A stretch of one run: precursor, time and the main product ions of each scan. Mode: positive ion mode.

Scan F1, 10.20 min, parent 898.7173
idx	Ion m/z	height (%)
1	575.500	39.3
2	576.503	92.9
3	577.506	89.2
4	597.480	14.6
5	598.488	40.1
6	599.495	56.4
7	600.504	49.0
8	601.509	69.5
9	602.520	45.3
10	603.523	53.1
11	604.531	12.4
12	605.536	13.2
13	624.502	24.6
14	625.507	33.1
15	627.521	10.4
16	863.736	13.3
17	881.746	100.0
18	895.883	8.8

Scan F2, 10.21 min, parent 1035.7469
idx	Ion m/z	height (%)
1	116.969	2.3
2	195.036	52.7
3	195.061	3.9
4	841.665	8.1
5	851.671	8.2
6	877.726	100.0
7	877.776	6.2
8	901.710	2.1
9	918.819	4.2
10	928.732	5.3
11	928.747	3.2
12	953.724	17.1
13	953.750	18.9
14	977.758	26.3
15	991.739	9.9

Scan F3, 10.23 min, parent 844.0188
idx	Ion m/z	height (%)
1	184.071	21.4
2	250.255	11.6
3	544.529	15.7
4	544.553	21.5
5	545.452	37.2
6	546.553	28.7
7	547.468	100.0
8	548.486	11.5
9	549.491	17.2
10	571.460	41.9
11	573.491	14.7
12	575.497	10.3
13	599.521	12.0
14	631.982	12.3
15	825.691	34.5
16	825.723	21.1
17	826.695	24.7
18	826.771	19.4

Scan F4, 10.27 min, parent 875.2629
idx	Ion m/z	height (%)
1	263.236	3.4
2	264.240	2.7
3	573.482	7.3
4	574.489	25.1
5	575.496	50.4
6	576.503	85.0
7	577.508	100.0
8	578.515	28.3
9	579.523	15.4
10	599.499	13.5
11	600.504	50.7
12	601.508	73.4
13	602.515	26.6
14	603.523	21.2
15	604.524	4.7
16	839.727	5.7
17	857.746	39.1
18	858.744	13.9

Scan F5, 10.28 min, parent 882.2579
idx	Ion m/z	height (%)
1	525.457	10.6
2	543.473	9.3
3	545.482	13.3
4	577.810	13.9
5	578.814	20.8
6	579.811	11.7
7	598.484	15.3
8	599.509	69.2
9	600.487	16.3
10	600.507	16.0
11	601.516	14.5
12	602.517	16.6
13	603.516	14.7
14	609.845	15.1
15	610.867	15.6
16	878.727	97.0
17	878.757	15.9
18	882.263	100.0

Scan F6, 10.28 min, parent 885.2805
idx	Ion m/z	height (%)
1	264.267	14.1
2	563.502	42.7
3	564.506	26.9
4	580.829	36.8
5	581.832	27.7
6	585.489	14.6
7	586.591	15.1
8	587.500	17.7
9	588.506	14.6
10	589.509	24.5
11	590.519	16.5
12	597.488	15.4
13	599.502	16.5
14	612.888	23.1
15	866.827	58.8
16	867.836	21.0
17	868.733	22.0
18	885.285	100.0

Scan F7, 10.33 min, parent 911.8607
idx	Ion m/z	height (%)
1	564.506	9.2
2	588.505	7.7
3	589.517	43.5
4	590.520	78.6
5	601.517	7.9
6	602.521	15.4
7	611.499	10.8
8	612.505	22.0
9	613.514	9.8
10	613.607	11.6
11	614.521	20.1
12	623.505	7.2
13	624.506	14.8
14	626.520	14.5
15	638.520	6.9
16	652.537	6.6
17	893.845	100.0
18	894.758	52.2

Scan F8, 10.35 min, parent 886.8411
idx	Ion m/z	height (%)
1	263.237	5.6
2	265.252	2.8
3	325.272	2.2
4	337.274	2.2
5	339.288	3.4
6	573.481	2.9
7	575.497	3.1
8	587.498	91.8
9	589.513	100.0
10	591.530	9.3
11	599.499	44.8
12	601.513	88.9
13	603.531	12.5
14	613.514	3.1
15	615.533	4.1
16	851.741	6.9
17	869.752	46.0
18	883.935	5.1

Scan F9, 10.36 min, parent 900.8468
idx	Ion m/z	height (%)
1	339.288	7.6
2	576.504	14.8
3	577.509	18.2
4	578.519	11.1
5	579.523	10.7
6	598.488	13.2
7	599.498	44.0
8	600.502	85.5
9	601.507	100.0
10	602.518	68.9
11	603.523	83.1
12	604.535	63.6
13	605.537	64.3
14	626.519	12.7
15	627.523	18.0
16	865.750	17.7
17	883.759	88.0
18	897.896	8.6

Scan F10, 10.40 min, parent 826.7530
idx	Ion m/z	height (%)
1	523.468	12.1
2	524.471	5.0
3	525.475	11.0
4	526.479	13.3
5	527.481	7.9
6	549.481	12.2
7	550.490	5.0
8	551.497	16.1
9	552.495	16.6
10	553.501	13.6
11	554.520	2.1
12	555.512	1.8
13	577.518	11.0
14	578.513	3.1
15	579.518	7.0
16	580.529	10.6
17	581.522	7.9
18	826.759	100.0

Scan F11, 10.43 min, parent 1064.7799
idx	Ion m/z	height (%)
1	195.036	77.3
2	196.037	6.3
3	281.064	4.2
4	342.009	3.7
5	355.061	5.1
6	356.062	3.8
7	371.105	3.4
8	372.093	3.4
9	429.081	4.4
10	870.690	7.7
11	874.775	3.7
12	880.746	11.0
13	903.741	6.1
14	906.765	9.1
15	1005.667	4.0
16	1005.718	26.9
17	1005.765	11.8
18	1064.776	100.0

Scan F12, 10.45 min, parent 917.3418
idx	Ion m/z	height (%)
1	610.911	2.8
2	611.877	16.4
3	612.881	100.0
4	613.888	73.6
5	614.893	10.6
6	914.402	2.2
7	917.337	79.2

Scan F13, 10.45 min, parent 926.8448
idx	Ion m/z	height (%)
1	287.236	9.8
2	339.288	10.6
3	340.293	9.6
4	578.518	17.7
5	579.523	14.6
6	602.521	16.0
7	603.530	48.8
8	604.537	100.0
9	605.539	100.0
10	624.503	12.7
11	625.513	30.8
12	626.521	47.2
13	627.524	60.3
14	628.535	16.2
15	629.533	22.7
16	652.533	12.6
17	653.535	19.2
18	909.778	71.9

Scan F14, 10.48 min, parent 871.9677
idx	Ion m/z	height (%)
1	250.254	18.8
2	572.572	100.0
3	573.488	45.4
4	574.489	30.6
5	574.603	22.3
6	575.496	96.2
7	576.507	81.6
8	578.530	22.4
9	597.492	17.5
10	598.470	19.9
11	598.492	52.4
12	598.576	15.2
13	599.477	17.7
14	599.502	22.8
15	600.508	57.2
16	600.604	25.3
17	854.731	80.7
18	854.850	39.3

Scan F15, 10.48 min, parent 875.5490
idx	Ion m/z	height (%)
1	239.237	3.5
2	263.237	8.9
3	264.241	4.2
4	265.253	5.3
5	313.273	5.2
6	339.290	4.5
7	574.489	4.5
8	575.498	88.2
9	576.502	91.5
10	577.513	82.2
11	578.516	86.4
12	601.514	92.5
13	602.517	100.0
14	603.534	15.6
15	604.533	27.3
16	840.749	8.4
17	858.756	43.2
18	872.977	7.1

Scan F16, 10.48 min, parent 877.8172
idx	Ion m/z	height (%)
1	263.237	2.3
2	264.240	2.7
3	265.247	3.2
4	575.499	14.2
5	576.504	51.7
6	577.508	91.4
7	578.514	100.0
8	579.523	78.4
9	580.526	58.8
10	601.516	12.0
11	602.519	46.9
12	603.523	87.9
13	604.528	80.0
14	605.534	10.8
15	606.540	8.5
16	842.753	4.2
17	860.766	25.8
18	874.975	4.8

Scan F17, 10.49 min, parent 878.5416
idx	Ion m/z	height (%)
1	575.497	4.9
2	576.500	30.3
3	577.505	71.9
4	578.512	98.7
5	579.517	100.0
6	580.526	73.7
7	581.531	36.6
8	601.517	3.2
9	602.517	23.9
10	603.521	66.4
11	604.523	84.5
12	605.529	55.5
13	606.546	6.8
14	607.547	3.8
15	843.755	4.1
16	860.756	3.5
17	861.765	18.7
18	875.977	3.7

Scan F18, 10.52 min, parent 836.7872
idx	Ion m/z	height (%)
1	535.471	3.8
2	537.487	82.1
3	549.486	22.4
4	551.498	23.2
5	563.501	100.0
6	565.514	13.6
7	577.517	61.4
8	591.532	14.3

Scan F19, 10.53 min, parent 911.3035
idx	Ion m/z	height (%)
1	339.289	3.2
2	575.497	2.8
3	577.513	7.7
4	599.496	10.0
5	601.511	13.3
6	603.524	12.9
7	605.544	7.0
8	606.843	17.8
9	607.847	21.2
10	608.860	20.8
11	609.866	16.7
12	610.871	11.2
13	611.869	8.8
14	612.880	5.8
15	627.528	8.0
16	883.769	6.4
17	900.790	4.3
18	911.306	100.0

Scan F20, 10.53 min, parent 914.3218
idx	Ion m/z	height (%)
1	591.529	1.5
2	592.537	4.0
3	593.531	1.3
4	601.518	1.4
5	608.855	3.3
6	609.863	33.6
7	610.868	38.1
8	611.875	27.5
9	612.882	16.3
10	613.887	5.6
11	614.521	1.3
12	615.530	1.8
13	617.545	2.0
14	626.523	1.0
15	895.862	6.4
16	896.865	1.6
17	897.774	1.4
18	914.324	100.0

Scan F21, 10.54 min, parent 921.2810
idx	Ion m/z	height (%)
1	577.526	11.6
2	609.867	3.8
3	610.863	4.0
4	611.874	5.9
5	612.868	3.7
6	613.889	17.0
7	614.891	63.6
8	615.895	100.0
9	616.898	83.5
10	617.564	3.3
11	617.911	3.9
12	902.898	6.7
13	903.873	4.0
14	904.751	3.0
15	918.358	4.5
16	918.819	4.0

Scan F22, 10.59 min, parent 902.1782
idx	Ion m/z	height (%)
1	339.288	7.0
2	340.294	4.6
3	577.516	37.9
4	578.520	70.4
5	579.524	7.1
6	599.499	17.2
7	600.504	36.3
8	601.516	50.6
9	602.520	100.0
10	603.531	38.7
11	604.535	63.1
12	605.544	19.6
13	606.550	31.0
14	627.531	11.9
15	628.535	29.7
16	866.763	7.0
17	883.857	13.5
18	884.773	38.8

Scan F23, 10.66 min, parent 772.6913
idx	Ion m/z	height (%)
1	55.056	0.8
2	83.086	1.2
3	100.113	30.1
4	161.125	0.8
5	184.071	3.1
6	234.226	0.6
7	287.283	0.8
8	343.194	12.5
9	344.197	6.3
10	369.359	1.2
11	370.349	3.0
12	404.207	1.8
13	737.595	0.7
14	772.687	100.0

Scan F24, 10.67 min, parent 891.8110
idx	Ion m/z	height (%)
1	59.063	2.9
2	576.503	1.0
3	591.528	12.7
4	592.533	24.6
5	593.540	0.6
6	594.545	1.2
7	603.528	7.0
8	604.531	14.4
9	609.542	1.5
10	617.554	0.6
11	618.550	1.3
12	873.865	2.6
13	874.794	0.8
14	891.808	100.0

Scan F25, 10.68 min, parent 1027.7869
idx	Ion m/z	height (%)
1	195.035	92.1
2	247.242	6.3
3	265.251	10.1
4	339.286	8.2
5	575.494	14.0
6	577.510	16.4
7	601.510	42.3
8	603.524	64.5
9	604.560	11.4
10	604.924	9.4
11	605.134	9.4
12	605.329	7.9
13	605.536	40.7
14	629.544	26.9
15	885.750	5.5
16	885.785	5.9
17	967.776	9.1
18	1027.781	100.0

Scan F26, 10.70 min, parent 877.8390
idx	Ion m/z	height (%)
1	265.253	4.2
2	266.256	2.1
3	575.500	12.8
4	576.504	23.4
5	577.514	77.1
6	578.517	100.0
7	579.531	11.3
8	580.533	20.4
9	603.531	56.9
10	604.534	86.6
11	605.545	2.3
12	606.548	4.8
13	860.773	10.7
14	874.981	5.0

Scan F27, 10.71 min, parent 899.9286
idx	Ion m/z	height (%)
1	576.500	6.0
2	577.511	27.3
3	578.516	39.6
4	580.522	4.2
5	598.490	4.7
6	599.500	39.5
7	600.503	92.1
8	600.608	45.0
9	601.516	48.0
10	602.518	100.0
11	602.617	5.1
12	603.533	26.4
13	604.534	44.1
14	625.511	4.3
15	626.517	8.2
16	864.739	7.8
17	882.754	57.8
18	882.846	14.8

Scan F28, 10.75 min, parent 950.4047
idx	Ion m/z	height (%)
1	601.524	1.4
2	603.518	1.4
3	603.538	1.1
4	605.542	2.1
5	613.881	17.1
6	614.886	1.0
7	629.543	3.8
8	631.563	2.4
9	644.933	3.3
10	644.962	1.0
11	645.940	37.0
12	646.942	3.1
13	653.540	0.9
14	950.398	100.0

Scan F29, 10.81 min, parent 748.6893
idx	Ion m/z	height (%)
1	55.059	0.8
2	83.087	2.1
3	100.114	37.7
4	184.073	1.1
5	195.035	0.8
6	203.179	0.8
7	319.198	7.0
8	320.194	4.5
9	369.352	6.1
10	370.352	5.3
11	379.218	3.5
12	380.221	2.9
13	748.691	100.0

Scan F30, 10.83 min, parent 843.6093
idx	Ion m/z	height (%)
1	116.969	3.9
2	195.035	100.0
3	369.350	6.6
4	587.543	4.1
5	785.581	5.3
6	843.612	21.0

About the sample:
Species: Homo sapiens
Study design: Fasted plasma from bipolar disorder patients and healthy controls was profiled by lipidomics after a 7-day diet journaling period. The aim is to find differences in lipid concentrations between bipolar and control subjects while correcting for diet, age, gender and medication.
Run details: material: fasted plasma; clinical group: bipolar disorder (type I); method: positive mode QTOF
Title: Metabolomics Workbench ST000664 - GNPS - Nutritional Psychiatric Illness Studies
